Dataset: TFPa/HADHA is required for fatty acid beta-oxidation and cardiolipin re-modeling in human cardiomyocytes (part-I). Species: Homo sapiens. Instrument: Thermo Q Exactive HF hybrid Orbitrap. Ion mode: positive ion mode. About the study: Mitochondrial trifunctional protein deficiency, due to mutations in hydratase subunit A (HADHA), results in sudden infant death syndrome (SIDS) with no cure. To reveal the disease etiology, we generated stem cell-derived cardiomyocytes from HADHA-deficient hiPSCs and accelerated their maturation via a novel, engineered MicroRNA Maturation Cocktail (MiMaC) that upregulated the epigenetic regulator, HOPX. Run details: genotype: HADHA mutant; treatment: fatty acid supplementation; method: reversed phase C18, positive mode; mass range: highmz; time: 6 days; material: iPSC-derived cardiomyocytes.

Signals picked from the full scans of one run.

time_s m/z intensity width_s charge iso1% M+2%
394 1643.7990 8.2e4 3 - - -
394 1276.4901 8.0e4 4 - - -
394 1570.7871 7.6e4 3 - - -
394 1613.7574 7.2e4 5 - - -
394 1986.5740 7.2e4 3 1 179 -
394 1783.3860 6.9e4 5 - - -
394 1967.0299 5.6e4 4 - - -
394 1515.2134 5.0e4 2 1 97 -
394 1700.2639 4.7e4 3 - - -
394 1569.7753 4.1e4 3 - - -
394 1209.9386 4.0e4 4 - - -
395 1626.7717 1.7e5 4 - - -
395 1257.9778 1.7e5 4 2 187 -
395 1664.8232 1.3e5 4 2 191 -
395 1272.9907 1.3e5 5 - - -
395 1638.7634 1.2e5 2 - - -
395 1232.4505 1.1e5 5 2 148 -
395 1221.4559 9.7e4 4 2 124 -
395 1260.4815 9.3e4 5 - - -
395 1666.8133 8.4e4 3 - - -
395 1655.7519 7.5e4 5 1 86 -
395 1987.0888 6.2e4 2 2 207 -
395 1289.9663 5.8e4 2 - - -
395 1277.4603 5.7e4 5 - - -
395 1667.3117 5.5e4 3 - - -
395 1260.9847 5.4e4 3 - - -
395 1237.9132 5.1e4 6 - - -
395 1205.4953 4.2e4 1 - - -
395 1215.9902 3.5e5 3 2 141 -
395 1202.9810 6.1e4 3 2 158 -
395 1715.2276 5.5e4 2 - - -
395 1669.7676 5.4e4 3 - - -
395 1255.4640 5.4e4 4 2 150 -
395 1711.2665 5.1e4 2 - - -
395 1301.9709 5.0e4 5 2 111 -
395 1680.2941 1.2e5 3 1 127 -
395 1683.2873 9.5e4 5 1 48 -
395 1275.9445 7.8e4 3 2 87 -
395 1668.2776 7.2e4 4 2 133 -
395 1244.4949 7.0e4 1 - - -
395 1286.9527 6.7e4 2 2 122 -
395 1694.2878 6.3e4 2 2 110 -
395 1610.3257 6.0e4 2 2 104 -
395 1480.2045 5.2e4 4 1 127 -
395 1689.2556 3.8e4 3 - - -
396 1244.9665 1.3e5 3 2 162 -
396 1261.9282 7.4e4 2 2 92 -
396 1674.2288 3.7e4 2 - - -
396 1266.4446 3.6e4 1 1 102 -
396 1629.3260 2.2e5 1 - - -
396 1274.4461 8.7e4 2 2 107 -
396 1629.2183 7.9e4 2 1 145 109
396 1228.9180 5.1e4 2 - - -
396 1242.4285 4.2e4 2 - - -
396 1227.4123 4.1e4 2 - - -
396 1724.1667 4.1e4 2 - - -
396 1238.4140 4.1e4 2 - - -
396 1750.2092 4.1e4 2 1 71 97
396 1650.2335 4.0e4 1 - - -
396 1316.4381 3.5e4 2 2 124 -
396 1253.4309 3.5e4 2 2 116 -
396 1270.9060 3.4e4 3 - - -
396 1219.4382 3.4e4 2 - - -
396 1454.1906 1.3e5 3 1 85 54
396 1614.2351 1.2e5 2 - - -
396 1428.1754 7.7e4 2 1 96 42
396 1637.2166 5.7e4 1 - - -
396 1225.4562 4.7e4 2 - - -
396 1748.2003 4.4e4 2 - - -
396 1727.2171 3.8e4 2 - - -
396 1291.4035 3.3e4 2 2 87 -
397 1228.4166 5.2e4 4 - - -
397 1269.9021 3.7e4 1 - - -
397 1211.7495 4.7e4 15 1 69 -
397 1616.1979 3.4e4 2 1 80 -
408 1312.0691 1.6e5 3 1 90 49
409 1387.8833 1.6e5 5 1 75 35
409 1419.8256 1.5e5 4 1 71 59
409 1366.9032 7.4e4 5 - - -
409 1477.7848 4.7e4 3 1 75 87
409 1421.0881 3.4e4 2 1 89 54
409 1288.0619 2.6e5 3 1 91 43
410 1211.0851 2.2e5 2 1 64 31
410 1287.1195 8.4e4 2 - - -
410 1241.0578 7.6e4 3 1 25 -
410 1261.1041 2.7e5 2 1 67 -
410 1600.1663 8.6e4 3 1 102 -
410 1321.8770 4.5e4 4 1 89 36
410 1556.2040 1.3e5 3 1 91 48
410 1578.1859 1.0e5 3 1 98 52
410 1622.1465 7.5e4 4 1 91 -
410 1364.8752 3.4e5 4 1 33 -
410 1377.8391 4.6e4 4 1 70 -
410 1618.3353 3.8e4 2 - - -
410 1614.2568 3.7e4 3 1 126 -
410 1642.3454 3.6e4 3 1 114 75
410 1449.1132 3.4e4 4 1 43 -
411 1263.1155 2.1e5 3 - - -
411 1210.1403 2.0e5 3 1 87 29
411 1236.1608 1.0e5 3 - - -
